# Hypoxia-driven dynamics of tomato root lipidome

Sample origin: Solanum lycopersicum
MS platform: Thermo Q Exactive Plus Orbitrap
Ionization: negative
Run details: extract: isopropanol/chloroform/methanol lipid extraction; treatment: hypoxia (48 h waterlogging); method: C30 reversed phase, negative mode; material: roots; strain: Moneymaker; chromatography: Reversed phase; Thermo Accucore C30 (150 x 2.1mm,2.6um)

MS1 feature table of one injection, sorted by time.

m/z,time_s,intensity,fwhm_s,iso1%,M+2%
115.8795,88,6.9e4,22,-,-
253.1810,89,9.4e4,14,-,-
208.0975,89,6.3e4,19,-,-
159.9817,89,6.0e4,21,-,-
414.0770,91,6.8e4,11,-,-
239.0671,93,2.9e5,24,-,-
286.0517,93,1.7e5,10,-,-
148.9380,93,1.5e5,200,-,-
157.1224,93,9.8e4,19,-,-
115.9229,93,9.4e4,13,-,-
325.2388,93,8.5e4,29,-,-
350.0465,93,6.4e4,16,-,-
173.9254,94,5.2e5,14,-,-
258.0571,94,1.6e5,18,-,-
226.9782,94,1.2e5,26,-,-
539.3128,94,1.2e5,18,37,-
163.8965,94,7.5e4,19,-,-
396.0884,96,8.6e4,13,-,-
174.9255,96,6.3e4,14,-,-
395.1905,97,2.9e5,26,16,-
115.9148,97,1.3e5,22,-,-
183.8972,97,7.9e4,11,-,-
144.9158,97,7.5e4,19,-,-
314.0859,97,6.2e4,21,-,-
146.9223,99,5.8e5,126,9,-
441.1960,99,4.8e5,27,20,-
421.2270,99,4.3e5,11,19,-
365.2335,99,1.8e5,26,-,-
115.9234,99,1.3e5,24,-,-
481.2025,99,1.2e5,18,26,-
115.9598,99,1.1e5,47,-,-
158.9674,99,1.0e5,16,-,-
464.1508,99,1.0e5,24,-,-
158.9810,99,1.0e5,14,-,-
159.0395,99,8.2e4,31,-,-
144.9282,99,8.2e4,10,-,-
116.9314,99,7.2e4,21,-,-
465.2648,99,6.9e4,32,-,-
317.1330,99,6.0e4,18,-,-
555.1539,101,5.4e5,31,36,-
579.1299,101,5.3e5,19,36,-
342.8552,101,4.1e5,50,-,-
315.1969,101,3.1e5,24,24,-
196.9212,101,2.1e5,106,-,-
339.2331,101,1.2e5,35,-,-
154.9732,101,1.0e5,85,-,-
361.2135,101,9.8e4,19,-,-
363.2181,101,8.7e4,24,-,-
323.2231,101,8.2e4,27,-,-
171.1382,101,7.4e4,18,-,-
371.2440,101,7.2e4,37,-,-
116.9681,101,6.2e4,51,-,-
103.9299,101,6.0e4,42,-,-
180.9726,102,3.1e5,69,-,-
510.1677,102,2.3e5,32,-,-
351.2213,102,2.1e5,10,-,-
316.0621,102,1.9e5,19,14,-
277.1446,102,1.7e5,24,-,-
206.9722,102,1.7e5,58,-,-
178.9770,102,1.2e5,34,-,-
541.1018,102,1.2e5,19,30,-
112.9882,102,1.0e5,91,-,-
314.8607,102,8.7e4,34,-,-
311.1328,102,8.1e4,11,-,-
405.2132,102,6.1e4,19,-,-
108.9328,102,6.1e4,31,-,-
507.2729,102,5.9e4,35,-,-
293.2125,104,5.2e5,27,-,-
235.9259,104,3.3e5,69,-,-
160.9174,104,2.8e5,26,-,-
331.1919,104,2.0e5,29,23,-
315.2542,104,1.8e5,27,23,-
396.1746,104,1.5e5,27,-,-
340.8598,104,1.5e5,19,-,-
229.1807,104,1.2e5,29,-,-
158.9813,104,1.2e5,19,-,-
219.1751,104,9.0e4,18,-,-
207.9307,104,7.0e4,34,-,-
116.8854,104,6.1e4,42,-,-
100.9245,105,5.6e5,48,-,-
130.9278,105,3.9e5,79,-,-
148.9178,105,3.0e5,500,-,-
271.0646,105,2.5e5,19,-,-
151.9879,105,1.5e5,114,-,-
415.3181,105,1.2e5,24,-,-
299.2230,105,6.5e4,27,-,-
562.3153,107,4.1e5,26,31,-
397.2267,107,4.1e5,11,15,-
474.2628,107,4.0e5,24,30,-
312.1724,107,2.7e5,21,-,-
393.2497,107,1.6e5,22,28,-
249.9782,107,1.4e5,31,-,-
193.9308,107,1.2e5,88,-,-
158.9678,107,1.2e5,26,-,-
383.2231,107,1.1e5,26,-,-
335.1501,107,8.2e4,27,-,-
263.1653,107,7.2e4,18,-,-
721.3660,107,6.6e4,31,-,-
369.2650,107,6.1e4,31,-,-
144.9587,107,5.9e4,37,-,-
160.9783,109,1.9e5,35,-,-
115.9234,109,1.7e5,21,-,-
115.9151,109,1.4e5,30,-,-
341.2334,109,1.0e5,31,-,-
423.2758,109,8.6e4,13,-,-
436.1198,109,8.4e4,19,-,-
112.9895,109,7.3e4,37,-,-
413.1909,109,7.3e4,19,-,-
291.2001,110,6.2e5,23,17,-
295.2280,110,6.2e5,16,21,-
147.9201,110,4.4e5,379,-,-
305.2159,110,2.6e5,16,-,-
134.9206,110,2.0e5,31,-,-
441.2531,110,1.6e5,8,22,-
440.1509,110,1.1e5,11,-,-
375.1848,110,9.5e4,21,-,-
158.9085,110,8.3e4,32,-,-
483.2658,110,8.3e4,10,-,-
217.1078,110,7.4e4,11,-,-
150.9900,110,6.7e4,37,-,-
299.2020,110,6.2e4,18,-,-
249.1496,112,1.5e5,31,25,-
198.9215,112,8.8e4,75,-,-
228.9939,112,6.7e4,155,-,-
107.9249,112,6.0e4,53,-,-
131.9144,113,4.0e5,320,-,-
297.1709,113,3.0e5,24,-,-
351.0907,113,2.6e5,19,26,-
291.1605,113,2.2e5,26,25,-
158.9822,113,1.2e5,14,-,-
380.0935,113,1.1e5,21,-,-
595.2892,113,8.8e4,24,-,-
485.2792,113,6.7e4,13,-,-
413.0508,113,6.0e4,21,-,-
426.2653,115,2.6e5,14,35,-
472.2705,115,1.8e5,13,25,-
182.9879,115,1.1e5,149,-,-
115.8794,115,8.6e4,26,-,-
183.0114,115,6.9e4,27,-,-
360.9737,117,2.6e5,26,-,-
312.9711,117,1.8e5,24,-,-
362.9707,117,9.1e4,24,-,-
299.1502,118,3.4e5,22,22,-
101.9400,118,2.6e5,51,-,-
314.9682,118,1.3e5,26,-,-
281.1759,118,1.2e5,21,-,-
112.9881,118,1.2e5,22,-,-
358.9766,120,3.2e5,24,-,-
115.9236,120,1.6e5,18,-,-
316.9651,120,6.8e4,22,-,-
115.9611,122,1.0e5,51,-,-
431.2204,122,6.7e4,37,-,-
373.1693,125,1.2e5,26,-,-
341.1430,126,7.3e4,26,-,-
112.9809,128,1.0e5,40,-,-
117.9178,130,4.8e5,14,-,-
129.9352,130,9.3e4,38,-,-
115.0388,133,1.0e5,66,-,-
351.1848,133,9.6e4,16,-,-
163.8964,134,1.0e5,42,-,-
135.8937,134,8.6e4,38,-,-
359.1537,134,8.4e4,29,-,-
293.8698,134,8.0e4,14,-,-
121.0282,136,6.3e5,72,-,-
295.1375,136,8.9e4,24,-,-
467.2804,136,8.6e4,11,-,-
526.3152,138,2.6e5,30,33,-
115.9155,138,1.3e5,38,-,-
481.2575,138,1.3e5,21,22,-
438.1353,138,1.2e5,18,40,-
309.1193,138,7.0e4,21,-,-
393.1378,138,6.3e4,16,-,-
723.3814,138,6.1e4,32,-,-
330.0779,139,6.0e4,14,-,-
100.9245,141,5.5e5,21,-,-
293.2125,141,5.1e5,29,21,-
113.0233,141,1.6e5,8,-,-
144.9282,141,1.0e5,18,-,-
666.0602,141,8.0e4,18,48,-
147.9260,141,6.4e4,32,-,-
433.1810,141,6.4e4,13,-,-
114.9327,142,6.1e5,51,-,-
438.2628,142,2.5e5,26,29,-
115.9234,142,1.5e5,38,-,-
559.3125,142,9.4e4,30,46,-
144.8650,142,7.2e4,80,-,-
580.2136,142,6.6e4,32,50,-
441.1567,144,8.7e4,24,-,-
116.8859,144,6.0e4,58,-,-
118.9314,146,1.3e5,66,-,-
297.2437,146,6.6e4,19,-,-
389.1797,147,9.8e4,24,-,-
388.2707,149,1.1e5,24,-,-
241.9135,149,6.7e4,40,-,-
571.2891,150,3.7e5,21,26,-
144.9280,150,1.2e5,16,-,-
116.9238,150,1.1e5,50,-,-
243.1964,150,1.0e5,55,-,-
100.9246,152,5.5e5,50,-,-
115.9236,152,1.7e5,34,-,-
